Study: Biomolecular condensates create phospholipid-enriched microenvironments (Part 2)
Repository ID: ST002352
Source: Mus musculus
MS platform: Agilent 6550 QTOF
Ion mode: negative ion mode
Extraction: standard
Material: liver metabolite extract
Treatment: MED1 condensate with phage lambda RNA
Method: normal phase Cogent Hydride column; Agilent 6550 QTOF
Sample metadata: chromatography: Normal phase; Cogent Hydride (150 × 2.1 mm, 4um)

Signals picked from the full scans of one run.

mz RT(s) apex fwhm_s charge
345.001 594 2.2e4 5 -
252.915 595 3.8e4 13 -
636.121 596 2.6e4 6 -
102.056 597 4.5e4 7 -
195.906 597 2.1e4 11 -
447.036 598 2.6e4 7 -
294.092 599 4.5e4 11 -
621.132 599 4.1e4 6 -
313.065 599 2.5e4 8 -
329.039 600 4.1e4 9 -
271.057 600 3.8e4 5 -
435.069 600 3.2e4 4 -
123.044 600 3.1e4 8 -
104.035 601 3.8e4 6 -
620.150 602 4.5e4 14 -
638.109 604 3.4e4 9 -
392.020 605 3.2e4 6 -
288.299 606 4.5e4 7 -
603.188 606 4.3e4 7 -
272.089 606 3.4e4 11 -
202.120 607 3.3e4 9 -
1034.991 608 2.8e4 8 -
634.127 610 4.2e4 5 -
184.028 610 3.4e4 5 -
314.996 611 4.3e4 4 -
203.068 612 3.4e4 5 -
190.036 612 2.6e4 6 -
283.264 612 2.5e4 5 -
174.041 612 2.5e4 4 -
234.923 613 3.2e4 5 -
252.915 613 2.8e4 6 -
218.078 613 2.6e4 4 -
316.044 613 2.6e4 5 -
186.975 613 2.4e4 5 -
171.500 614 3.8e4 4 -
292.946 614 3.6e4 6 -
310.902 614 3.3e4 5 -
233.925 614 3.3e4 7 -
341.003 614 2.7e4 5 -
154.949 614 2.6e4 5 -
131.046 615 3.2e4 4 -
418.965 616 3.6e4 6 -
329.038 616 2.7e4 7 -
288.999 617 3.5e4 5 -
605.156 619 4.5e4 7 -
639.094 619 4.4e4 6 -
579.027 624 4.3e4 8 -
203.104 627 3.4e4 11 -
100.934 638 3.3e4 7 -
238.892 639 4.5e4 27 -
145.540 640 3.4e4 5 -
60.017 640 3.1e4 7 -
335.047 640 2.9e4 4 -
352.052 641 3.4e4 7 -
812.262 644 3.5e4 4 -
622.125 653 4.6e4 12 -
145.541 664 3.7e4 8 -
159.114 665 3.4e4 17 -
238.892 669 4.0e4 9 -
289.035 674 4.1e4 8 -
78.959 674 3.3e4 4 -
477.076 683 3.2e4 4 -
262.069 684 4.1e4 19 -
130.945 685 4.2e4 27 -
100.934 685 2.8e4 6 -
145.540 686 3.1e4 14 -
431.017 693 3.1e4 5 -
521.102 698 3.7e4 6 -
317.923 698 3.5e4 7 -
158.993 698 3.6e4 36 -
292.942 698 3.2e4 8 -
141.017 698 3.2e4 7 -
175.073 700 3.6e4 4 -
192.962 700 3.3e4 28 -
224.948 701 2.6e4 32 -
244.955 702 2.8e4 13 -
156.944 703 1.8e4 8 -
99.971 704 2.1e4 11 -
404.847 705 2.7e4 11 -
263.910 705 2.1e4 11 -
466.808 705 1.9e4 5 -
522.783 706 1.8e4 10 -
323.876 708 2.0e4 11 -
724.740 708 1.9e4 9 -
246.947 708 1.9e4 13 -
624.762 708 1.9e4 12 -
260.914 709 4.5e4 25 -
564.795 709 4.4e4 18 1
321.881 709 4.4e4 18 -
380.848 709 4.2e4 21 -
102.975 709 3.6e4 17 -
424.855 709 3.5e4 18 -
442.810 709 3.4e4 15 -
298.879 709 2.8e4 17 -
426.851 709 2.1e4 13 -
644.768 709 1.5e4 7 -
378.852 710 3.7e4 26 -
241.908 710 2.7e4 22 -
440.814 710 2.1e4 13 -
642.772 710 2.1e4 13 -
346.878 710 1.7e4 12 -
366.883 710 1.6e4 9 -
563.798 710 1.6e4 10 -
255.233 712 1.5e4 8 -
376.856 713 3.0e4 26 -
562.799 713 3.0e4 19 -
422.860 713 1.9e4 15 -
518.791 713 1.6e4 6 -
119.035 714 1.6e4 13 -
484.823 715 2.5e4 20 -
226.944 715 2.2e4 18 -
283.264 715 2.0e4 25 -
283.918 716 2.5e4 25 -
285.914 716 2.5e4 24 -
622.766 716 2.0e4 15 -
480.831 717 3.8e4 26 -
282.919 718 3.4e4 37 -
275.125 718 2.4e4 4 -
481.830 718 2.0e4 13 -
344.882 719 3.3e4 27 -
913.212 720 3.2e4 46 -
154.063 722 3.9e4 8 -
244.984 724 1.9e4 22 -
342.886 725 4.4e4 32 -
144.976 725 4.0e4 66 -
162.984 725 2.4e4 32 -
222.953 742 2.4e4 20 -
431.017 744 2.4e4 8 -
417.069 744 2.3e4 18 -
415.063 745 4.0e4 72 -
130.944 749 3.3e4 94 -
142.980 757 3.1e4 64 -
392.011 769 3.4e4 86 -
200.951 780 4.6e4 101 -
370.063 785 3.3e4 113 -
607.133 798 2.7e4 19 -
289.501 833 3.4e4 8 -
343.996 845 2.6e4 19 -
595.019 866 2.6e4 7 -
194.906 881 4.4e4 295 -
289.519 899 3.4e4 11 -
123.044 903 3.2e4 33 -
273.590 918 3.5e4 7 -
242.080 918 3.2e4 5 -
840.277 919 3.2e4 7 -
379.909 934 2.4e4 5 -
595.019 947 3.4e4 178 -
123.044 962 3.3e4 58 -
440.873 973 2.7e4 8 -
292.892 976 2.9e4 44 -
289.553 986 3.2e4 12 -
288.951 988 3.4e4 228 -
607.132 995 3.9e4 298 -
588.854 1036 2.5e4 6 -
289.482 1037 3.5e4 8 -
123.013 1070 2.3e4 6 -
288.951 1082 2.7e4 49 -
310.902 1094 2.8e4 35 -
588.854 1097 2.9e4 39 -
485.880 1098 2.6e4 18 -
483.883 1102 4.0e4 129 -
381.906 1103 3.4e4 104 -
212.971 1127 2.6e4 11 -
314.069 1143 2.6e4 23 -
145.540 1147 3.5e4 112 -
357.029 1148 3.1e4 76 -
123.013 1150 3.6e4 396 -
76.970 1154 3.8e4 504 -
174.956 1164 2.8e4 75 -
357.029 1196 2.5e4 4 -
289.408 1224 3.8e4 11 -
145.540 1236 2.8e4 28 -
362.896 1236 2.5e4 7 -
473.035 1237 4.3e4 171 -
156.003 1246 2.4e4 7 -
491.045 1249 3.3e4 146 -
274.934 1251 2.5e4 8 -
340.001 1252 2.5e4 12 -
289.542 1258 2.5e4 10 -
145.540 1263 2.6e4 27 -
194.906 1295 2.9e4 293 -
289.275 1300 4.4e4 11 -
289.951 1334 1.9e4 128 -
136.992 1358 1.7e4 116 -
453.892 1367 3.4e4 118 -
768.811 1367 1.4e4 68 -
443.873 1367 1.3e4 64 -
647.826 1368 3.3e4 107 -
318.889 1368 2.3e4 101 -
667.832 1368 2.2e4 83 -
509.879 1368 1.8e4 93 -
531.860 1368 1.4e4 57 -
478.872 1368 1.3e4 64 -
428.885 1368 1.1e4 44 -
769.809 1369 2.1e4 79 -
552.863 1369 1.8e4 63 -
680.846 1369 1.7e4 76 -
542.855 1369 1.6e4 71 -
304.963 1369 1.5e4 79 -
814.810 1369 1.4e4 74 -
